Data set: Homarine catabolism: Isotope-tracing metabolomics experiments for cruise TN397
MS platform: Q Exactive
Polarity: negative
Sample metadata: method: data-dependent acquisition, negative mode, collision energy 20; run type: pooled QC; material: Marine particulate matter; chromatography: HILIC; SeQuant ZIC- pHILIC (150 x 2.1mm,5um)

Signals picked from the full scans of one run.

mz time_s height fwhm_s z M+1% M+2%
90.9702 702 5.1e5 2 - - -
346.0561 702 1.2e5 17 - - -
90.9702 703 5.0e5 1 - - -
61.0006 704 3.0e5 17 - - -
95.0276 704 1.1e5 2 - - -
320.0112 705 2.0e5 12 - - -
65.0133 705 3.7e5 120 - - -
90.9702 705 5.4e5 6 - - -
61.0011 706 1.8e5 1 - - -
61.1153 706 1.5e5 2 - - -
122.0349 706 1.5e5 1 - - -
148.0502 706 1.3e5 5 - - -
255.2331 706 1.2e5 117 - - -
80.9640 706 3.4e5 34 - - -
87.0440 706 2.3e5 65 - - -
99.0188 706 1.3e5 3 - - -
181.0136 706 1.1e5 14 - - -
94.9307 707 1.1e5 1 - - -
211.0374 709 2.3e5 9 - - -
131.0355 709 1.6e5 3 - - -
88.0392 709 1.1e5 11 - - -
168.0270 710 1.4e5 16 - - -
99.0188 710 1.4e5 11 - - -
186.0253 710 2.4e5 15 - - -
90.9702 711 5.3e5 1 - - -
122.0349 711 1.8e5 5 - - -
194.9965 711 1.4e5 12 - - -
74.0235 711 3.1e5 14 - - -
120.0557 711 2.4e5 11 - - -
107.0240 711 1.8e5 4 - - -
98.0236 711 1.7e5 175 - - -
97.0396 711 1.6e5 26 - - -
131.0353 711 1.5e5 1 - - -
150.0664 711 1.4e5 2 - - -
90.9702 712 5.9e5 2 - - -
122.0348 713 1.4e5 1 - - -
84.0079 714 1.1e5 155 - - -
61.1152 714 1.7e5 2 - - -
122.0348 714 1.1e5 1 - - -
318.0584 716 2.9e5 12 1 18 -
122.0348 716 1.5e5 1 - - -
319.0506 716 1.2e5 11 - - -
105.0447 717 2.4e5 59 - - -
81.0446 717 2.4e5 72 - - -
110.0349 717 1.6e5 32 - - -
107.0433 717 1.7e5 4 - - -
61.0174 717 3.0e5 2 - - -
61.0011 717 1.8e5 1 - - -
61.0165 718 5.3e5 10 - - -
61.0010 721 1.6e5 3 - - -
122.0349 721 1.4e5 2 - - -
95.9790 722 5.9e5 46 - - -
131.0340 722 1.6e5 13 - - -
80.9640 726 3.1e5 3 - - -
61.1153 726 1.3e5 1 - - -
61.0167 727 3.8e5 2 - - -
122.0349 728 1.5e5 4 - - -
82.0399 728 3.0e5 8 - - -
61.0174 729 2.2e5 2 - - -
341.1091 729 3.3e5 11 - - -
61.0167 729 3.9e5 2 - - -
160.0607 730 1.9e5 10 - - -
134.0350 730 2.0e5 5 - - -
122.0349 730 1.7e5 5 - - -
131.0349 731 1.7e5 7 - - -
61.1153 731 1.3e5 3 - - -
61.0174 733 2.2e5 6 - - -
92.0242 733 3.7e5 14 - - -
82.0399 733 3.6e5 9 - - -
197.8075 733 2.3e5 1 - - -
148.0508 733 2.0e5 11 - - -
61.0014 733 1.6e5 3 - - -
131.0350 733 1.4e5 3 - - -
66.0085 733 1.4e5 3 - - -
97.0396 733 1.3e5 95 - - -
108.0192 733 1.2e5 3 - - -
80.9640 734 3.3e5 18 - - -
88.0392 736 2.3e5 7 - - -
61.1153 737 1.4e5 3 - - -
87.0440 738 2.3e5 25 1 6 -
122.0349 738 1.3e5 3 - - -
99.0188 738 1.3e5 34 - - -
86.0236 738 2.1e5 40 - - -
61.0166 739 3.8e5 1 - - -
131.0354 740 1.5e5 1 - - -
122.0349 740 1.2e5 2 - - -
235.9534 740 1.2e5 29 - - -
120.0556 741 2.0e5 4 - - -
61.0174 741 2.2e5 2 - - -
87.0440 742 2.0e5 10 - - -
61.1153 742 1.4e5 4 - - -
61.1152 745 1.6e5 2 - - -
121.0509 746 3.8e5 1 - - -
82.0399 746 3.8e5 18 - - -
122.0349 746 1.7e5 2 - - -
101.0596 746 1.6e5 118 - - -
66.0085 746 1.5e5 2 - - -
108.0192 746 1.2e5 2 - - -
61.0172 747 2.8e5 1 - - -
61.0010 749 1.4e5 2 - - -
